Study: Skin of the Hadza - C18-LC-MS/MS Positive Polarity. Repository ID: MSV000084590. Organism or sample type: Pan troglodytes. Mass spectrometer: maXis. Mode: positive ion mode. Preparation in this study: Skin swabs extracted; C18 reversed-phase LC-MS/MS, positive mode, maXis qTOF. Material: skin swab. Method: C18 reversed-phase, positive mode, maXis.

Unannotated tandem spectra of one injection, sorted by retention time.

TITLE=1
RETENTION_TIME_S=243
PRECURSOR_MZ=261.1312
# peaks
261.129;1.00
249.979;0.11
248.119;0.14
245.103;0.12
243.077;0.07
236.976;0.06
232.074;0.11
225.043;0.07
221.997;0.08
221.047;0.08
219.197;0.01
201.071;0.02
197.009;0.09
190.111;0.14
183.048;0.11
182.024;0.07
180.018;0.09
179.967;0.11
178.945;0.06
172.945;0.15
144.990;0.09
143.990;0.11

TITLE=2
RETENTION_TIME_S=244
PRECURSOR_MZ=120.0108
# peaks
120.011;1.00
108.005;0.22
101.954;0.42
88.024;0.47
84.954;0.34

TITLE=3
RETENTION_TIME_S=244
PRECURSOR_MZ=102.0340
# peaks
102.032;0.21
97.030;0.28
91.029;0.30
88.021;1.00
84.957;0.35
79.018;0.79

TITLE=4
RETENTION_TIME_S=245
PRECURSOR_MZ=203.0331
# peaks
201.059;0.32
200.094;0.53
199.049;0.41
196.967;0.42
182.016;0.48
180.013;0.56
178.998;0.33
162.010;1.00
161.015;0.68
160.968;0.13
145.978;0.48
143.998;0.46
143.969;0.48
130.091;0.27
127.043;0.33
97.996;0.58
87.047;0.50

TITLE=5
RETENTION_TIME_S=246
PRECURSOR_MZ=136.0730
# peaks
136.073;1.00
126.041;0.19
124.063;0.20
110.949;0.10
109.072;0.19
98.989;0.16

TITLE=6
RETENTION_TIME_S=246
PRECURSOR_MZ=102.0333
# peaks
97.029;0.48
95.035;0.22
90.061;0.17
88.023;1.00
84.958;0.11
79.018;0.77

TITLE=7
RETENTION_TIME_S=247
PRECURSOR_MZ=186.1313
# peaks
186.130;0.23
182.130;0.19
181.124;0.22
181.009;0.14
175.062;0.13
164.118;0.20
163.114;1.00
163.059;0.13
162.972;0.13
162.008;0.14
147.104;0.14
146.108;0.13
145.106;0.63
143.999;0.12
143.086;0.13
141.102;0.13
127.093;0.41
126.999;0.16
125.135;0.12
105.943;0.14
89.041;0.15
84.960;0.14

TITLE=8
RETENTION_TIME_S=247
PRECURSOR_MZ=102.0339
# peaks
100.058;0.08
100.034;0.17
98.026;0.15
97.062;0.03
97.029;0.82
93.032;0.04
92.971;0.10
92.915;0.06
90.999;0.15
90.019;0.13
89.020;0.14
88.897;0.06
88.023;1.00
87.998;0.20
84.960;0.30
80.018;0.08
79.920;0.06
79.017;0.61

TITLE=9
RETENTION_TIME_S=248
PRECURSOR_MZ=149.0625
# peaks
145.071;0.57
133.076;0.05
132.005;1.00
105.966;0.43
93.017;0.39
87.041;0.63

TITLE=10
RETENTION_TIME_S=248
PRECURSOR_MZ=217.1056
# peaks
217.105;1.00
215.017;0.12
200.927;0.17
199.119;0.14
198.808;0.07
196.106;0.03
195.934;0.06
193.949;0.09
189.930;0.16
188.020;0.18
173.042;0.10
172.104;0.30
158.083;0.12
155.095;0.10
152.980;0.12
151.979;0.21
144.062;0.05
142.891;0.07
124.085;0.11
117.069;0.16
116.094;0.21
97.994;0.22

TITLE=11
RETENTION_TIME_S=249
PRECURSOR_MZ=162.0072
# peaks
162.008;0.62
145.076;0.37
143.995;1.00
143.017;0.05
141.991;0.39
140.161;0.11
140.058;0.39
139.980;0.95
135.119;0.31
124.054;0.29
118.056;0.09
115.998;0.39
106.115;0.03
102.099;0.49
101.946;0.37
97.994;0.13
85.913;0.03

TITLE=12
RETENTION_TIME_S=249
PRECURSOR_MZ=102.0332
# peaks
100.031;0.12
97.028;0.36
96.040;0.07
88.023;1.00
87.951;0.14
87.906;0.10
84.960;0.10
79.017;0.66

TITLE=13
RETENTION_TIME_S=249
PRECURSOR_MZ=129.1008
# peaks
112.049;1.00
100.086;0.71
79.963;0.08

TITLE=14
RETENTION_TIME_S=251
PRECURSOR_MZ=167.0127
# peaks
163.023;0.16
162.002;0.27
160.077;0.23
151.159;0.03
150.058;0.24
148.993;0.18
146.902;0.23
143.994;1.00
143.974;0.25
131.063;0.28
126.972;0.22
125.987;0.27
124.087;0.43
122.837;0.11
120.984;0.32
112.053;0.18
110.080;0.26
84.959;0.43

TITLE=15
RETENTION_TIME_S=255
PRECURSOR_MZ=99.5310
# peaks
98.004;0.94
97.988;0.72
97.030;0.94
96.938;0.80
95.884;0.87
88.022;0.99
81.956;0.54
79.020;1.00

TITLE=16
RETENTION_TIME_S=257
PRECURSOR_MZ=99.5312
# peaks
97.027;1.00
88.025;0.44
87.006;0.36
82.901;0.55
77.011;0.39

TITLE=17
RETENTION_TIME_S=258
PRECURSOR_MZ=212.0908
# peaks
194.927;0.46
194.001;0.58
180.122;0.60
176.102;0.43
170.961;0.47
162.007;0.53
151.969;0.42
144.829;0.13
143.996;1.00
125.987;0.63
105.069;0.38
98.071;0.53

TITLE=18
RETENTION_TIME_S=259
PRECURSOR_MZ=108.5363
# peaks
100.036;0.04
98.028;0.45
97.030;1.00
95.012;0.34
87.004;0.48

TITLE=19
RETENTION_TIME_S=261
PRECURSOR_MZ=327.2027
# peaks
317.130;0.07
303.292;0.09
289.996;0.10
288.069;0.10
285.984;0.12
283.907;0.08
282.946;0.11
281.187;0.16
277.159;0.17
262.862;0.11
239.270;0.11
232.125;0.13
225.013;0.11
215.125;0.39
214.120;1.00
214.073;0.14
211.001;0.11
201.101;0.15
195.997;0.09
137.027;0.17
136.072;0.09
116.000;0.11

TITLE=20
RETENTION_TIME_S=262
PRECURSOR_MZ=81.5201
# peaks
79.014;1.00

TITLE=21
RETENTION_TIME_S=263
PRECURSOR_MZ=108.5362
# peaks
98.016;0.86
95.010;1.00

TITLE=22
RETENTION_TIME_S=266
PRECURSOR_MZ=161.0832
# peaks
155.910;0.05
152.081;0.67
152.018;0.58
150.077;0.86
147.983;0.21
145.107;0.55
143.994;1.00
141.953;0.43
138.067;0.66
137.992;0.38
133.963;0.09
132.037;0.66
130.055;0.63
125.992;0.45
113.962;0.42
97.028;0.52
91.031;0.65

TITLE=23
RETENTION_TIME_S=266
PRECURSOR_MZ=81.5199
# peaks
79.020;1.00

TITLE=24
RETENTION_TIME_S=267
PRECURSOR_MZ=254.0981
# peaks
254.102;1.00
239.145;0.50
234.950;0.41
233.004;0.39
225.010;0.38
222.047;0.30
219.120;0.19
217.945;0.26
214.123;0.44
214.118;0.41
212.016;0.47
210.026;0.48
209.128;0.23
193.000;0.48
188.030;0.33
175.040;0.50
172.961;0.54
172.097;0.24
168.942;0.41
144.987;0.50
117.997;0.29
97.990;0.39

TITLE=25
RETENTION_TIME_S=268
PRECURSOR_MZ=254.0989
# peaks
254.096;1.00
235.145;0.26
234.993;0.23
230.952;0.21
226.136;0.29
219.218;0.27
215.129;0.25
214.018;0.21
213.002;0.25
211.932;0.28
209.013;0.21
208.062;0.25
195.007;0.22
194.081;0.22
193.995;0.33
184.003;0.21
173.095;0.26
172.141;0.28
172.098;0.89
159.019;0.24
97.992;0.25
87.043;0.24

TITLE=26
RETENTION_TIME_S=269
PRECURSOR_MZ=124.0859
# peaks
124.086;1.00
115.042;0.28
106.002;0.31
100.036;0.37
82.026;0.26

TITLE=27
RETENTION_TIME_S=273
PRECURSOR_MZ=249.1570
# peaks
232.071;0.23
231.810;0.12
230.972;0.20
219.168;0.32
207.985;0.24
204.073;0.12
203.077;0.49
176.065;0.43
136.072;1.00
124.089;0.39
113.963;0.41
101.950;0.44

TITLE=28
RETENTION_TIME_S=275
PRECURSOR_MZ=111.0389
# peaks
108.020;1.00
100.036;0.75
100.008;0.88
99.012;0.75
97.996;0.65
97.031;0.81
88.023;0.77
87.001;0.96

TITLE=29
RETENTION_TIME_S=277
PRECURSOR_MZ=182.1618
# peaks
165.139;0.41
163.984;0.32
160.985;0.31
160.028;0.14
159.974;1.00
158.977;0.24
157.973;0.26
156.140;0.35
150.055;0.11
149.051;0.21
141.960;0.64
141.050;0.57
139.064;0.46
136.047;0.46
131.973;0.37
123.967;0.32
121.972;0.55
119.960;0.55
113.964;0.24
110.966;0.43
101.952;0.40
97.977;0.46

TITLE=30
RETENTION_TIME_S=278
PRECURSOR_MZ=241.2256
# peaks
241.228;1.00
224.072;0.32
218.006;0.32
217.962;0.38
217.036;0.06
196.925;0.34
194.078;0.31
193.968;0.31
190.001;0.43
186.925;0.33
184.198;0.47
180.007;0.18
177.988;0.40
172.096;0.43
167.030;0.45
166.091;0.34
159.006;0.31
158.083;0.25
140.998;0.31
139.987;0.14
125.141;0.71
101.130;0.04

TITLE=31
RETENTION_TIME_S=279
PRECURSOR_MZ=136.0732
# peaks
136.074;1.00
133.053;0.10
125.025;0.09
122.088;0.06
115.042;0.08
113.021;0.11

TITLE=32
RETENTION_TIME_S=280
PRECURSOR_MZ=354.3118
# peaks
354.314;1.00
344.132;0.29
337.272;0.38
336.204;0.31
335.268;0.32
333.258;0.41
331.219;0.26
321.263;0.31
321.121;0.28
320.258;0.82
319.186;0.25
304.060;0.36
295.021;0.34
282.281;0.32
269.032;0.35
236.168;0.30
225.807;0.29
221.150;0.31
175.151;0.39
151.114;0.36
137.064;0.40
115.081;0.32

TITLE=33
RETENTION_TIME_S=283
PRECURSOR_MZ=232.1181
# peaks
232.116;0.25
216.094;0.32
198.060;0.07
198.035;0.25
193.097;0.22
190.048;0.12
186.868;0.02
183.904;0.15
172.096;1.00
169.946;0.23
167.951;0.24
149.941;0.17
125.094;0.27
96.919;0.20
88.042;0.27

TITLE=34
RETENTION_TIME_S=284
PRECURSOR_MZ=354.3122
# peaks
354.313;1.00
352.231;0.48
341.237;0.69
337.409;0.57
337.291;0.79
323.167;0.46
321.261;0.44
320.254;0.67
314.202;0.66
311.301;0.65
304.235;0.49
302.247;0.80
294.288;0.49
282.267;0.54
281.070;0.50
279.107;0.52
261.064;0.48
247.237;0.55
242.926;0.47
211.941;0.48
196.070;0.56
136.070;0.54

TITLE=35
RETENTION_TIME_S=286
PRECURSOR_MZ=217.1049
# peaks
217.104;1.00
211.019;0.17
195.022;0.24
193.011;0.09
180.015;0.14
173.050;0.14
172.094;0.13
170.966;0.14
159.966;0.18
157.970;0.17
157.931;0.11
135.963;0.10
133.929;0.12
123.919;0.02
109.099;0.19
105.032;0.16

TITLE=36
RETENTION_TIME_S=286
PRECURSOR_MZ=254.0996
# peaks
254.101;1.00
239.157;0.26
233.017;0.23
231.060;0.19
214.118;0.14
212.010;0.25
211.976;0.20
198.925;0.28
184.047;0.31
172.099;0.93
171.984;0.33
157.027;0.20
143.996;0.31
136.070;0.25
125.023;0.28
122.971;0.03

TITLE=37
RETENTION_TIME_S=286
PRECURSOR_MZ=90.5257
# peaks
88.048;0.03
88.023;1.00
87.984;0.13
79.977;0.07
79.103;0.05
79.018;0.42
75.009;0.14

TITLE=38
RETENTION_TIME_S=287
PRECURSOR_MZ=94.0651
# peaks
94.065;1.00
92.536;0.11
90.522;0.36
83.152;0.03
83.036;0.49
82.536;0.46
79.009;0.03

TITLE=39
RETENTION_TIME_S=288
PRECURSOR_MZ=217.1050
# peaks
217.103;1.00
213.010;0.15
203.080;0.21
198.071;0.23
194.980;0.24
181.968;0.04
181.944;0.14
176.985;0.14
170.992;0.02
170.149;0.17
161.094;0.08
143.048;0.21
135.966;0.25
135.933;0.22
125.988;0.02
115.998;0.20
114.091;0.17
110.851;0.06
109.097;0.23
85.042;0.20

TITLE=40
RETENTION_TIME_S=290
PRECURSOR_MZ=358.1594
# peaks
358.162;0.21
334.046;0.16
313.064;0.24
299.020;0.15
275.059;0.14
270.054;0.16
267.150;0.14
261.947;0.14
260.155;0.15
253.214;0.14
246.079;0.26
245.079;1.00
215.151;0.22
209.154;0.15
204.010;0.16
189.026;0.16
186.110;0.15
181.092;0.18
179.930;0.27
171.067;0.17
147.010;0.18
99.992;0.19

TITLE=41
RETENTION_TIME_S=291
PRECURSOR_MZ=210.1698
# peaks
208.108;0.36
186.002;0.54
184.981;0.60
175.090;0.48
171.062;0.59
170.943;0.46
169.112;0.60
168.079;0.45
158.033;0.48
152.101;0.46
151.075;0.57
150.068;0.47
140.046;0.58
121.099;0.58
100.099;1.00
99.996;0.36
99.922;0.60
95.087;0.60
84.089;0.05

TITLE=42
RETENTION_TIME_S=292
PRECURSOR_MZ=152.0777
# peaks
152.081;1.00
150.082;0.49
147.015;0.36
138.025;0.51
136.084;0.34
133.850;0.50
129.034;0.39
126.048;0.66
125.132;0.53
120.057;0.66
117.961;0.79
115.959;0.48
111.052;0.26
109.049;0.43
99.996;0.52
99.032;0.46
84.960;0.48

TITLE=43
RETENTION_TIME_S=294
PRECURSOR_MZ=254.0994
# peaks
254.099;0.80
251.115;0.19
247.999;0.16
239.150;0.15
237.221;0.23
229.994;0.11
215.130;0.31
214.921;0.21
214.113;0.27
213.100;0.17
213.010;0.15
195.060;0.22
195.002;0.23
176.036;0.14
173.107;0.26
172.096;1.00
171.994;0.24
136.109;0.21
115.998;0.22
98.959;0.22
84.960;0.21

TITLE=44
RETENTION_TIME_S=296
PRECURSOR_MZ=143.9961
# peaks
143.996;0.58
129.057;0.42
125.990;0.32
124.054;0.42
122.016;0.43
121.983;0.28
121.965;0.46
117.978;0.27
104.010;0.09
103.957;0.45
102.056;0.28
84.958;1.00

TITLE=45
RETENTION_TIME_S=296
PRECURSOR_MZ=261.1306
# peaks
261.130;1.00
259.124;0.10
244.117;0.14
236.052;0.12
230.046;0.11
220.028;0.07
217.013;0.08
205.048;0.04
202.955;0.11
201.968;0.10
201.087;0.14
201.020;0.14
180.971;0.08
162.004;0.16
149.013;0.14
122.066;0.13

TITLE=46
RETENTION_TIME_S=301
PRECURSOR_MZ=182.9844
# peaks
177.217;0.04
163.017;0.44
159.970;1.00
156.136;0.52
152.052;0.43
143.993;0.46
142.959;0.48
141.960;0.33
133.912;0.32
125.072;0.49
123.015;0.43
119.958;0.23
116.002;0.25
113.966;0.88
90.946;0.42

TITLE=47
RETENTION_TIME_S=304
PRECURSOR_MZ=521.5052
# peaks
507.491;1.00
500.998;0.31
498.989;0.50
498.485;0.34
496.168;0.39
493.082;0.43
489.473;0.30
479.230;0.34
461.218;0.38
440.429;0.35
409.442;0.36
407.887;0.29
407.329;0.34
380.849;0.39
366.035;0.41
326.003;0.39
315.164;0.72
302.060;0.31
249.929;0.31
241.073;0.30
214.114;0.31
172.099;0.38

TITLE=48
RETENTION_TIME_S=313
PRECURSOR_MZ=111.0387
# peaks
111.039;0.14
103.907;0.07
102.036;0.40
101.077;0.28
100.036;0.37
99.013;1.00
98.026;0.24
97.027;0.91
96.024;0.08
96.009;0.31
89.065;0.10
88.023;0.69
87.003;0.31
79.020;0.43
77.998;0.62

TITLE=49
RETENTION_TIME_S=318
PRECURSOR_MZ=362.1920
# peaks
353.325;0.16
347.093;0.17
326.880;0.16
299.189;0.14
293.920;0.17
283.934;0.17
279.100;0.15
272.983;0.23
250.116;0.23
250.080;0.18
249.106;1.00
233.074;0.17
232.070;0.15
230.139;0.18
230.058;0.14
229.964;0.13
215.104;0.14
205.991;0.19
205.085;0.17
204.093;0.17
203.070;0.21
176.120;0.21

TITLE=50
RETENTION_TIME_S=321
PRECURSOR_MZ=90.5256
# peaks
88.022;1.00
79.057;0.10
79.016;0.74

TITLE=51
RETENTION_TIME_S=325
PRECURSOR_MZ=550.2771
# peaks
547.813;0.16
531.505;0.17
527.486;0.21
526.511;0.24
519.999;0.13
519.482;0.16
517.716;0.14
508.076;0.17
491.974;0.24
470.979;0.18
438.192;0.23
437.189;1.00
401.097;0.16
395.981;0.13
395.471;0.15
375.876;0.18
370.258;0.15
360.016;0.14
358.335;0.15
321.168;0.17
305.887;0.14
234.969;0.14

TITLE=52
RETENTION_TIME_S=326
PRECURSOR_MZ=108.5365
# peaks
98.985;0.63
88.025;1.00
87.002;0.49
76.999;0.77

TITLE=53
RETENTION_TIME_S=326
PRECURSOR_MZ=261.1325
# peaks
261.134;1.00
255.987;0.26
227.163;0.27
222.154;0.05
221.041;0.18
219.094;0.14
218.944;0.08
204.036;0.28
184.023;0.03
170.964;0.21
163.119;0.23
144.065;0.30
133.104;0.23
125.032;0.34

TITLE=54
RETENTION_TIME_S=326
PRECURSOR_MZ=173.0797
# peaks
169.058;0.45
163.094;0.20
162.990;0.24
155.100;0.53
154.000;0.28
150.014;0.49
149.936;0.22
141.951;0.37
139.003;0.36
118.961;0.16
115.087;0.45
114.086;1.00
110.974;0.39
109.101;0.42
105.047;0.59

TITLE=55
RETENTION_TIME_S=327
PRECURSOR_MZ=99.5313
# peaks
97.028;1.00
87.981;0.66
79.018;0.66

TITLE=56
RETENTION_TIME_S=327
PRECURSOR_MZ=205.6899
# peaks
203.106;0.08
196.078;0.95
184.819;0.12
165.001;0.94
162.998;0.89
147.114;0.08
147.051;0.45
130.082;0.95
124.085;0.86
112.081;1.00
111.115;0.70
100.084;0.73
83.086;0.58

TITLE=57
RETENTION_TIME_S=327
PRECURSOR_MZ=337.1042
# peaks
337.107;1.00
335.208;0.29
335.113;0.30
321.265;0.14
321.197;0.14
319.274;0.41
311.933;0.23
298.835;0.28
294.217;0.16
264.196;0.38
261.228;0.35
252.880;0.37
240.947;0.28
229.931;0.06
225.076;0.35
223.103;0.35
197.007;0.08
163.150;0.35
139.010;0.31
125.026;0.36
86.111;0.44
84.888;0.04

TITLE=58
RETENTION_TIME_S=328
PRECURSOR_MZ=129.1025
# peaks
129.105;1.00
112.077;0.69
97.030;0.17
92.940;0.29
82.069;0.39

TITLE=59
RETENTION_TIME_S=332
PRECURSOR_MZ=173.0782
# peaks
173.077;1.00
163.003;0.60
160.971;0.45
154.991;0.58
150.014;0.41
127.964;0.39
114.096;0.51
112.070;0.35

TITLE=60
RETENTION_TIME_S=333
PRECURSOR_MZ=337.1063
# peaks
319.275;0.75
316.896;0.82
313.194;0.85
293.954;0.42
291.199;0.73
291.084;0.28
290.121;0.60
249.169;0.72
239.092;1.00
236.847;0.63
220.028;0.36
179.011;0.82
177.088;0.76
154.059;0.84
153.098;0.52
152.990;0.73
149.025;0.57
148.085;0.85
137.132;0.55
133.081;0.72
127.086;0.75

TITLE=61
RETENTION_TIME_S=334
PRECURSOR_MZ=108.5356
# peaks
98.993;0.04
98.016;0.54
98.000;0.30
97.085;0.33
96.007;1.00
90.944;0.33

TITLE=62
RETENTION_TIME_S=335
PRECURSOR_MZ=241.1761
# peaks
241.178;1.00
239.181;0.15
218.083;0.17
217.957;0.08
203.085;0.20
203.049;0.19
202.033;0.19
197.005;0.15
191.019;0.14
189.007;0.19
185.081;0.30
171.083;0.07
159.930;0.14
158.085;0.15
128.987;0.11
127.036;0.20
90.978;0.16

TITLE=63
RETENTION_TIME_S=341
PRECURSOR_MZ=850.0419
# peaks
850.053;1.00
807.996;0.83
789.010;0.42
767.303;0.41
653.135;0.39
627.827;0.39
597.914;0.40
564.964;0.49
563.796;0.51
516.962;0.45
407.911;0.54
382.866;0.40
365.226;0.43
359.956;0.43
339.935;0.42
339.058;0.59
317.937;0.39
313.208;0.40
254.106;0.52
246.927;0.39
230.936;0.42
230.064;0.59
